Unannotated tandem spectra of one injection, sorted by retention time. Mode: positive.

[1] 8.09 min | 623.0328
<mass_to_charge>125.992 289.944 331.952 351.958 393.968 413.976 415.969 455.987 475.992 477.987 540.005 541.010 558.018 623.032</mass_to_charge>
<rel_int>60 64 111 83 235 132 132 194 231 388 1000 125 333 818</rel_int>

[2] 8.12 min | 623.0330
<mass_to_charge>289.943 331.954 351.960 393.970 413.976 415.975 455.987 457.984 475.994 477.988 540.006 541.011 558.016 623.032</mass_to_charge>
<rel_int>93 120 103 300 136 153 199 79 253 424 1000 116 364 889</rel_int>

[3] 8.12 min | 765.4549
<mass_to_charge>133.099 184.075 207.096 215.187 243.085 471.281 491.212 491.262 492.267 493.268 515.260 516.262 565.002 765.454</mass_to_charge>
<rel_int>50 111 78 58 85 46 46 390 228 61 356 135 53 1000</rel_int>

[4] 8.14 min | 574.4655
<mass_to_charge>104.106 105.044 107.087 132.101 178.106 184.895 235.096 252.143 298.996 308.805 389.350 497.375 572.024 574.460</mass_to_charge>
<rel_int>1000 41 55 235 78 39 43 43 64 39 41 47 52 740</rel_int>

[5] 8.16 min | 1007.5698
<mass_to_charge>100.037 184.892 268.216 285.223 347.091 360.265 675.526 705.355 706.348 707.338 731.348 845.523 846.484 1007.573</mass_to_charge>
<rel_int>24 27 34 29 33 37 25 222 90 33 35 46 35 1000</rel_int>

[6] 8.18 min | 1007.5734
<mass_to_charge>109.103 157.105 175.145 185.131 284.820 326.790 365.107 638.364 679.332 705.345 731.359 732.377 845.523 1007.571</mass_to_charge>
<rel_int>34 35 37 49 40 35 43 40 102 66 60 41 35 1000</rel_int>

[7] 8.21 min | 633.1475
<mass_to_charge>223.069 225.042 226.053 285.009 286.010 287.007 301.051 305.014 355.065 356.071 357.068 358.069 361.028 633.148</mass_to_charge>
<rel_int>133 118 69 93 110 73 73 63 175 100 238 71 60 1000</rel_int>

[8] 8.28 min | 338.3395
<mass_to_charge>102.092 256.262 257.264 258.266 338.340</mass_to_charge>
<rel_int>26 1000 171 21 133</rel_int>

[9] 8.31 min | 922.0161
<mass_to_charge>197.987 206.131 235.101 250.921 276.151 284.814 384.725 444.164 449.255 521.427 585.249 637.350 832.166 922.013</mass_to_charge>
<rel_int>83 58 54 67 74 89 59 56 60 58 89 70 70 1000</rel_int>

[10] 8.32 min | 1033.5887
<mass_to_charge>189.180 294.226 359.259 365.104 385.271 386.285 705.342 706.351 731.361 732.376 733.355 793.469 871.520 1033.587</mass_to_charge>
<rel_int>15 16 19 15 25 24 78 35 112 53 19 22 22 1000</rel_int>

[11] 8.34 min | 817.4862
<mass_to_charge>121.100 135.116 161.134 185.041 243.083 359.255 515.260 516.264 517.268 543.292 544.293 545.300 655.436 817.486</mass_to_charge>
<rel_int>8 9 12 13 32 12 273 88 15 202 78 11 8 1000</rel_int>

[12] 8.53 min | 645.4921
<mass_to_charge>161.123 171.013 184.888 262.825 284.810 299.214 305.206 339.176 587.259 645.490</mass_to_charge>
<rel_int>37 32 28 26 44 28 32 27 27 1000</rel_int>

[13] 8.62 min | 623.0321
<mass_to_charge>289.943 331.954 351.960 393.970 413.977 415.972 455.986 457.985 475.992 477.991 540.006 541.006 558.016 623.032</mass_to_charge>
<rel_int>74 136 102 292 172 187 194 84 288 357 1000 150 361 927</rel_int>

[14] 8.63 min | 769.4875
<mass_to_charge>104.109 184.071 184.888 243.084 287.183 311.257 312.265 487.343 495.299 496.291 515.261 516.262 709.148 769.483</mass_to_charge>
<rel_int>59 119 48 71 52 47 64 55 223 92 262 113 100 1000</rel_int>

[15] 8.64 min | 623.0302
<mass_to_charge>289.941 331.952 351.960 393.969 395.963 413.976 415.976 455.985 475.992 477.989 540.005 541.008 558.013 623.029</mass_to_charge>
<rel_int>104 153 84 274 77 183 135 221 222 403 1000 109 341 763</rel_int>

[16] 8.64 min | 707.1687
<mass_to_charge>223.063 284.995 286.016 287.005 299.065 300.076 301.058 355.071 356.070 357.063 358.062 359.035 361.028 707.174</mass_to_charge>
<rel_int>90 37 34 60 71 34 59 84 55 82 67 61 54 1000</rel_int>

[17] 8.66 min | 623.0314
<mass_to_charge>289.941 331.951 351.958 393.969 413.972 415.971 455.986 457.983 475.993 477.989 540.006 541.005 558.016 623.031</mass_to_charge>
<rel_int>78 128 82 256 171 119 177 69 237 430 1000 95 336 828</rel_int>

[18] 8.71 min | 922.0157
<mass_to_charge>122.081 125.091 127.088 133.056 138.062 183.141 284.816 426.721 526.025 758.488 789.988 828.359 919.618 922.013</mass_to_charge>
<rel_int>77 55 60 61 57 72 114 54 61 55 87 62 75 1000</rel_int>

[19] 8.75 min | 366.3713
<mass_to_charge>284.293 285.296 366.373</mass_to_charge>
<rel_int>1000 218 181</rel_int>

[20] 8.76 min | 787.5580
<mass_to_charge>104.107 105.067 121.065 123.079 157.119 161.137 184.072 185.088 190.902 229.076 285.817 389.204 457.209 787.559</mass_to_charge>
<rel_int>68 48 54 48 63 55 110 55 121 51 82 44 46 1000</rel_int>

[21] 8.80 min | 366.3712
<mass_to_charge>102.091 109.102 144.138 284.293 285.151 285.297 366.373</mass_to_charge>
<rel_int>49 24 20 1000 22 197 155</rel_int>

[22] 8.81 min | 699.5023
<mass_to_charge>145.899 165.045 183.135 184.880 190.905 269.137 284.811 323.167 329.173 699.502</mass_to_charge>
<rel_int>33 28 31 42 48 33 25 25 26 1000</rel_int>

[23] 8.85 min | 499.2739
<mass_to_charge>123.118 140.084 143.084 154.996 215.065 270.241 290.966 367.140 406.386 441.796 497.272 497.334 497.396 499.274</mass_to_charge>
<rel_int>54 70 60 48 47 54 48 51 50 51 50 150 752 1000</rel_int>

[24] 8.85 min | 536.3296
<mass_to_charge>147.118 177.007 253.041 254.044 271.053 281.296 282.280 309.103 310.107 327.111 365.165 366.170 421.228 499.274</mass_to_charge>
<rel_int>112 42 1000 88 48 33 89 990 169 68 914 161 62 38</rel_int>

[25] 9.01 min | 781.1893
<mass_to_charge>223.063 225.043 285.009 299.055 300.058 301.066 355.070 356.068 357.062 359.028 361.021 373.101 429.083 781.190</mass_to_charge>
<rel_int>67 65 78 98 68 48 156 120 187 82 96 40 53 1000</rel_int>

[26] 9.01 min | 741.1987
<mass_to_charge>167.054 225.040 239.093 281.049 285.011 299.060 300.060 301.058 341.016 344.973 355.069 359.025 360.025 415.033</mass_to_charge>
<rel_int>386 306 270 110 117 1000 354 114 118 107 119 547 220 126</rel_int>

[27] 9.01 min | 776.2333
<mass_to_charge>223.063 285.009 297.082 299.061 300.060 341.019 355.069 356.067 357.064 359.027 360.027 371.099 372.097 429.094</mass_to_charge>
<rel_int>430 235 142 716 236 107 1000 292 186 548 182 231 141 156</rel_int>

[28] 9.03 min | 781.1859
<mass_to_charge>184.072 223.063 225.043 286.005 299.064 300.058 301.051 355.071 356.069 357.064 359.031 360.027 361.025 781.188</mass_to_charge>
<rel_int>160 108 109 85 242 116 91 122 111 149 158 148 123 1000</rel_int>

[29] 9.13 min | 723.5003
<mass_to_charge>190.896 211.206 226.025 275.229 275.969 285.252 297.156 331.135 368.161 436.994 469.280 470.279 495.284 723.504</mass_to_charge>
<rel_int>53 58 53 50 63 66 50 52 49 58 211 58 81 1000</rel_int>

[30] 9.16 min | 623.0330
<mass_to_charge>289.940 331.954 351.959 393.970 413.976 415.970 455.988 457.987 475.991 477.987 540.005 541.016 558.014 623.033</mass_to_charge>
<rel_int>86 167 160 178 143 154 181 71 200 356 1000 125 295 894</rel_int>

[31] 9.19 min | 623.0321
<mass_to_charge>289.944 331.953 351.956 373.965 393.969 413.977 415.972 455.986 475.994 477.988 540.006 541.008 558.019 623.034</mass_to_charge>
<rel_int>87 146 94 56 194 152 124 235 250 344 1000 115 273 793</rel_int>

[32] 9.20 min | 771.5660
<mass_to_charge>104.109 117.956 132.100 147.084 148.980 210.076 248.086 285.816 311.051 583.480 767.542 769.243 769.280 771.563</mass_to_charge>
<rel_int>239 58 66 79 61 62 66 71 58 66 58 69 68 1000</rel_int>

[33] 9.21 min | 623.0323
<mass_to_charge>287.945 289.942 331.951 351.959 393.971 413.975 415.973 455.985 475.990 477.988 540.005 541.011 558.017 623.031</mass_to_charge>
<rel_int>70 95 154 110 295 179 229 220 270 404 951 115 354 1000</rel_int>

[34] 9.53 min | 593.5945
<mass_to_charge>111.104 189.109 190.899 267.006 281.307 282.106 282.284 309.327 310.311 311.317 327.306 327.336 328.338</mass_to_charge>
<rel_int>23 22 23 20 20 20 30 126 1000 102 29 90 32</rel_int>

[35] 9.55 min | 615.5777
<mass_to_charge>107.967 135.078 151.084 162.054 229.884 289.958 324.149 419.163 559.540 613.542 615.574</mass_to_charge>
<rel_int>34 40 32 40 36 28 31 31 44 33 1000</rel_int>

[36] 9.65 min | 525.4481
<mass_to_charge>97.064 180.071 191.894 211.084 217.081 252.876 295.134 326.303 353.161 355.162 386.190 505.306 522.579 525.446</mass_to_charge>
<rel_int>52 67 46 46 69 47 55 68 46 65 53 49 49 1000</rel_int>

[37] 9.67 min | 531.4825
<mass_to_charge>101.063 111.080 123.051 186.882 279.080 283.143 307.125 318.171 327.821 334.801 336.809 340.070 363.172 531.488</mass_to_charge>
<rel_int>62 84 69 61 59 67 84 59 75 75 60 58 109 1000</rel_int>

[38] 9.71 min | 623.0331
<mass_to_charge>331.951 351.961 393.969 395.967 413.977 415.974 455.985 457.986 475.994 477.989 540.005 541.009 558.014 623.031</mass_to_charge>
<rel_int>145 125 266 107 243 287 274 109 232 425 936 104 274 1000</rel_int>

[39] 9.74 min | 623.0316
<mass_to_charge>331.949 351.955 373.962 393.972 413.978 415.972 455.988 457.978 475.990 477.988 540.008 541.009 558.019 623.031</mass_to_charge>
<rel_int>163 107 90 285 208 144 284 104 196 388 986 124 283 1000</rel_int>

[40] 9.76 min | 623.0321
<mass_to_charge>289.945 331.953 351.959 393.969 413.970 455.990 457.978 475.991 477.986 478.992 540.004 541.008 558.013 623.031</mass_to_charge>
<rel_int>141 243 178 324 98 288 98 396 652 106 1000 182 446 847</rel_int>

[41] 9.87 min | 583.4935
<mass_to_charge>187.104 188.027 190.900 226.013 255.121 264.176 282.278 307.149 309.119 413.962 422.823 478.209 558.014 583.490</mass_to_charge>
<rel_int>43 50 45 50 43 43 127 52 81 45 46 45 44 1000</rel_int>

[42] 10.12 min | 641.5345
<mass_to_charge>125.093 132.099 193.119 226.073 235.024 258.887 299.049 310.316 437.199 474.169 524.659 611.953 638.397 641.531</mass_to_charge>
<rel_int>51 59 40 45 40 41 39 54 45 45 38 58 55 1000</rel_int>

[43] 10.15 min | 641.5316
<mass_to_charge>135.001 137.131 158.959 163.000 184.891 187.029 201.002 226.074 284.811 291.153 310.261 438.053 528.967 641.532</mass_to_charge>
<rel_int>85 51 66 39 53 42 43 43 56 45 41 43 46 1000</rel_int>

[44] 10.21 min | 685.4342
<mass_to_charge>197.086 685.435</mass_to_charge>
<rel_int>6 1000</rel_int>

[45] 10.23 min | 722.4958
<mass_to_charge>439.205 495.262 496.263 551.271 551.331 552.331 553.338 607.390 608.387 663.455 664.453 685.322 685.434 686.437</mass_to_charge>
<rel_int>66 241 57 28 234 138 29 108 77 83 42 27 1000 64</rel_int>

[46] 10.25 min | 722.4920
<mass_to_charge>439.203 495.218 495.263 496.263 497.280 551.330 552.337 607.386 608.378 663.450 664.440 685.322 685.436 686.435</mass_to_charge>
<rel_int>75 41 292 78 28 232 66 147 79 83 30 29 1000 56</rel_int>

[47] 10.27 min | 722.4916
<mass_to_charge>134.020 439.199 495.213 495.264 496.276 497.269 551.282 551.329 607.390 608.390 664.439 685.300 685.441 686.439</mass_to_charge>
<rel_int>59 101 59 256 75 64 62 225 172 69 53 63 1000 102</rel_int>

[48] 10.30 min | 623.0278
<mass_to_charge>291.932 295.006 331.946 332.943 353.955 393.972 415.937 415.972 455.990 476.005 477.994 540.003 558.002 623.035</mass_to_charge>
<rel_int>169 179 284 138 250 297 183 160 154 210 379 1000 191 865</rel_int>

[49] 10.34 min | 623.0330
<mass_to_charge>182.970 191.955 243.940 331.951 393.965 411.976 415.972 475.996 477.981 478.989 540.001 541.005 558.008 623.035</mass_to_charge>
<rel_int>163 169 156 178 240 183 292 285 384 147 975 291 544 1000</rel_int>

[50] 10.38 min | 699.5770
<mass_to_charge>132.988 139.994 143.049 146.940 195.137 196.878 216.928 227.063 259.095 333.163 359.160 475.837 533.485 699.575</mass_to_charge>
<rel_int>51 42 53 50 44 53 67 60 64 43 44 48 50 1000</rel_int>

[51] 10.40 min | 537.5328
<mass_to_charge>281.292 282.276 283.279 284.285 299.303</mass_to_charge>
<rel_int>205 1000 167 27 134</rel_int>

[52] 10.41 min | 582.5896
<mass_to_charge>218.920 281.294 282.220 282.278 283.281 299.304 300.305 301.312 357.184 537.548 538.539</mass_to_charge>
<rel_int>26 288 47 1000 272 446 71 22 21 46 24</rel_int>

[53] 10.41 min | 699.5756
<mass_to_charge>146.994 158.964 231.038 274.094 281.068 297.104 337.171 427.999 459.386 559.520 560.528 561.527 636.379 699.578</mass_to_charge>
<rel_int>39 71 40 47 42 45 40 40 42 332 104 45 49 1000</rel_int>

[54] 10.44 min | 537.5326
<mass_to_charge>281.293 282.278 283.282 284.284 299.303</mass_to_charge>
<rel_int>152 1000 217 28 102</rel_int>

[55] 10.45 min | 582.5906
<mass_to_charge>281.296 282.276 283.280 284.284 299.302 300.303 310.313 537.538</mass_to_charge>
<rel_int>145 1000 283 56 262 91 28 86</rel_int>

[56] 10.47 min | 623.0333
<mass_to_charge>245.939 290.932 331.950 333.947 393.971 415.976 476.000 477.980 478.984 540.001 558.025 559.513 560.526 623.027</mass_to_charge>
<rel_int>157 143 267 203 224 210 246 444 163 1000 341 176 170 971</rel_int>

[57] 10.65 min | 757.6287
<mass_to_charge>123.084 161.014 163.005 176.051 194.958 208.867 218.925 226.948 247.047 259.053 264.047 284.935 305.168 757.620</mass_to_charge>
<rel_int>70 148 74 74 65 67 79 183 73 60 73 60 67 1000</rel_int>

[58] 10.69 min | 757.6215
<mass_to_charge>172.982 175.033 205.050 216.919 226.952 322.997 330.928 398.023 467.062 530.270 550.978 623.479 755.624 757.620</mass_to_charge>
<rel_int>45 68 77 91 53 44 49 41 49 48 47 42 41 1000</rel_int>

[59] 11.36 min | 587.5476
<mass_to_charge>132.986 147.007 158.962 186.997 215.018 217.075 265.091 307.804 382.985 415.210 449.866 455.213 528.422 541.429</mass_to_charge>
<rel_int>614 614 1000 901 634 951 614 643 723 624 733 634 664 783</rel_int>

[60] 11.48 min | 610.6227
<mass_to_charge>197.073 278.978 281.293 282.281 283.285 299.303 300.304 309.331 310.311 311.308 327.336 328.337 565.551 566.562</mass_to_charge>
<rel_int>56 56 358 938 126 435 101 166 1000 152 267 129 184 107</rel_int>

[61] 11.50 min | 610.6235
<mass_to_charge>158.967 281.293 282.226 282.277 283.286 299.304 300.314 309.328 310.313 311.317 327.334 328.343 565.561 566.575</mass_to_charge>
<rel_int>58 240 62 1000 165 478 146 445 691 272 336 135 116 117</rel_int>

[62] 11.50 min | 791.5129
<mass_to_charge>132.876 154.954 158.961 169.046 211.093 226.949 249.856 290.117 519.029 566.577 587.485 587.549 588.556 589.558</mass_to_charge>
<rel_int>64 70 304 63 60 477 58 78 62 54 85 1000 291 53</rel_int>

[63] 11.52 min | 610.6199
<mass_to_charge>184.892 281.295 282.236 282.276 283.282 299.301 300.319 308.974 309.325 310.307 311.312 327.333 328.339 565.576</mass_to_charge>
<rel_int>56 311 74 1000 281 375 100 57 194 787 240 255 146 219</rel_int>

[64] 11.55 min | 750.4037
<mass_to_charge>175.032 226.952 227.092 236.960 256.962 323.137 387.982 397.143 687.067 693.337 709.381 710.376 711.363 712.394</mass_to_charge>
<rel_int>72 100 79 78 65 67 71 62 63 100 1000 441 203 80</rel_int>

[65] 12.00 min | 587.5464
<mass_to_charge>148.983 162.998 176.017 177.022 209.075 211.093 213.099 215.083 248.093 271.050 315.190 317.006 329.010 587.545</mass_to_charge>
<rel_int>70 74 66 69 64 116 75 63 60 61 90 60 66 1000</rel_int>

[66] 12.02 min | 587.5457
<mass_to_charge>144.997 158.964 177.043 193.023 193.084 199.003 217.118 282.977 285.097 313.006 317.128 325.148 325.198 587.548</mass_to_charge>
<rel_int>89 166 71 65 98 68 66 93 86 67 68 68 76 1000</rel_int>

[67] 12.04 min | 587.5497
<mass_to_charge>132.992 162.010 170.965 177.079 215.031 218.077 226.943 246.076 249.122 355.146 373.242 381.200 519.265 587.549</mass_to_charge>
<rel_int>147 51 64 74 62 58 57 67 79 50 49 64 93 1000</rel_int>

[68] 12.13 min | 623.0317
<mass_to_charge>242.849 289.939 331.955 351.960 393.972 413.977 415.970 455.986 476.001 477.984 540.006 540.999 558.012 623.025</mass_to_charge>
<rel_int>75 123 280 126 164 105 90 219 168 199 623 143 270 1000</rel_int>

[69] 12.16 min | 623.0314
<mass_to_charge>284.812 311.954 331.953 351.962 393.966 413.976 415.974 455.986 475.993 477.984 540.008 541.007 558.014 623.031</mass_to_charge>
<rel_int>83 88 110 96 213 221 185 183 182 368 786 151 234 1000</rel_int>

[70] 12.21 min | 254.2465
<mass_to_charge>103.042 109.107 142.156 157.073 173.070 184.885 197.081 210.108 210.225 212.199 212.236 213.245 252.103 254.247</mass_to_charge>
<rel_int>48 72 78 43 73 43 62 43 78 49 1000 106 51 159</rel_int>

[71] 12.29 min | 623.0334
<mass_to_charge>125.992 331.953 351.957 393.969 413.974 415.972 455.989 475.991 477.987 478.988 540.005 541.005 558.022 623.031</mass_to_charge>
<rel_int>71 180 102 220 138 173 186 168 386 84 857 160 235 1000</rel_int>

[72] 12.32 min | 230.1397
<mass_to_charge>107.061 124.067 124.087 137.990 148.089 149.082 150.067 150.086 152.963 155.953 171.068 189.115 228.266 230.142</mass_to_charge>
<rel_int>81 96 355 44 183 250 62 73 40 42 45 127 52 1000</rel_int>

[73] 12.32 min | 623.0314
<mass_to_charge>289.943 331.948 351.961 393.969 413.976 415.970 455.989 457.980 475.990 477.991 540.008 541.014 558.019 623.033</mass_to_charge>
<rel_int>88 121 133 192 160 137 164 70 220 493 979 123 359 1000</rel_int>

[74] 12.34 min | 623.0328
<mass_to_charge>287.946 289.942 331.955 351.955 393.968 413.975 415.971 455.986 475.993 477.989 540.006 541.010 558.018 623.032</mass_to_charge>
<rel_int>62 94 111 62 247 126 127 202 223 316 1000 132 314 913</rel_int>

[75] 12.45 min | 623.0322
<mass_to_charge>289.942 331.954 351.957 393.969 413.976 415.973 455.988 457.987 475.993 477.988 540.006 541.010 558.015 623.032</mass_to_charge>
<rel_int>97 161 111 239 171 159 176 63 213 433 1000 137 383 918</rel_int>

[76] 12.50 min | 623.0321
<mass_to_charge>289.944 331.952 351.959 393.970 413.974 415.972 455.988 457.981 475.993 477.989 540.006 541.012 558.016 623.033</mass_to_charge>
<rel_int>64 132 76 195 151 133 194 76 228 383 1000 110 302 919</rel_int>

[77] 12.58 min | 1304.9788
<mass_to_charge>622.025 683.955 684.954 685.950 701.826 701.963 702.963 703.963 704.960 711.963 713.958 721.959 724.978 1304.984</mass_to_charge>
<rel_int>40 151 31 78 25 1000 195 454 54 89 25 25 64 133</rel_int>

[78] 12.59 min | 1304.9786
<mass_to_charge>622.037 683.953 685.945 701.963 702.965 703.959 704.953 711.962 713.960 724.975 726.980 851.919 1137.034 1304.986</mass_to_charge>
<rel_int>22 111 63 1000 142 404 73 77 45 35 32 23 22 206</rel_int>

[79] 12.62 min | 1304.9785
<mass_to_charge>266.911 622.032 683.959 684.953 685.952 701.962 702.963 703.962 704.966 711.965 713.945 724.978 726.987 1304.974</mass_to_charge>
<rel_int>31 29 82 37 90 1000 166 450 68 93 31 21 27 192</rel_int>

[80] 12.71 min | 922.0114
<mass_to_charge>177.983 264.876 277.908 280.891 282.881 291.939 550.651 622.021 644.023 677.986 721.968 892.348 912.469 922.010</mass_to_charge>
<rel_int>59 105 39 49 53 58 35 63 45 49 36 38 41 1000</rel_int>

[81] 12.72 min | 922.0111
<mass_to_charge>177.979 188.921 226.894 246.860 248.909 253.906 266.909 282.881 284.924 295.914 622.017 705.964 862.716 922.011</mass_to_charge>
<rel_int>57 25 24 26 31 26 30 107 28 38 55 30 33 1000</rel_int>

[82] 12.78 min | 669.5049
<mass_to_charge>282.878 289.937 296.994 370.922 477.985 540.015 541.014 576.854 602.038 621.754 621.902 622.034 623.026 624.048</mass_to_charge>
<rel_int>22 22 20 20 41 49 25 22 124 23 22 1000 125 63</rel_int>

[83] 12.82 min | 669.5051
<mass_to_charge>266.928 289.913 520.001 540.004 558.017 602.025 603.024 621.895 622.030 623.033 624.039</mass_to_charge>
<rel_int>23 21 24 43 22 132 21 25 1000 177 69</rel_int>

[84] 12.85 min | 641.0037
<mass_to_charge>266.910 287.950 332.911 432.705 474.363 531.787 577.357 582.010 586.688 602.028 603.021 622.014</mass_to_charge>
<rel_int>137 149 127 107 171 115 165 149 131 1000 155 341</rel_int>

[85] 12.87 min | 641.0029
<mass_to_charge>152.928 171.951 373.930 434.863 448.683 455.986 517.401 526.061 557.300 582.006 601.954 602.022 603.019 622.039</mass_to_charge>
<rel_int>81 86 95 106 73 86 82 94 104 120 73 1000 134 143</rel_int>

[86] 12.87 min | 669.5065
<mass_to_charge>477.992 540.000 546.782 548.379 562.004 576.629 602.021 622.028 623.034 624.029 649.486</mass_to_charge>
<rel_int>26 69 25 21 23 34 135 1000 193 35 23</rel_int>

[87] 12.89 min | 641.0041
<mass_to_charge>190.906 537.133 601.928 602.018 622.030 623.039</mass_to_charge>
<rel_int>90 105 203 1000 357 91</rel_int>

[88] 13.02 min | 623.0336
<mass_to_charge>289.942 331.952 351.957 393.969 413.975 415.970 455.986 457.982 475.992 477.988 540.005 541.007 558.016 623.031</mass_to_charge>
<rel_int>77 115 90 240 165 150 195 70 249 398 1000 129 374 914</rel_int>

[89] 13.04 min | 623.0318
<mass_to_charge>289.941 331.953 351.960 393.970 413.976 415.972 455.986 457.985 475.993 477.988 540.006 541.009 558.016 623.031</mass_to_charge>
<rel_int>75 107 94 273 159 160 211 70 258 444 1000 115 364 979</rel_int>

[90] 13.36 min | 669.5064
<mass_to_charge>310.925 451.745 455.969 478.003 519.951 520.003 540.013 602.026 618.968 621.942 622.020 623.043 624.034 641.008</mass_to_charge>
<rel_int>32 45 35 39 33 35 99 191 46 61 1000 103 85 32</rel_int>

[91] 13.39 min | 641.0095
<mass_to_charge>280.980 289.952 455.934 491.857 504.160 540.012 540.142 582.005 601.966 602.018 602.075 603.025 636.913 641.003</mass_to_charge>
<rel_int>90 73 84 82 73 103 83 102 170 1000 117 136 83 150</rel_int>

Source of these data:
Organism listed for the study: Coral
Instrument: Q Exactive
Dataset: Coral Organelles
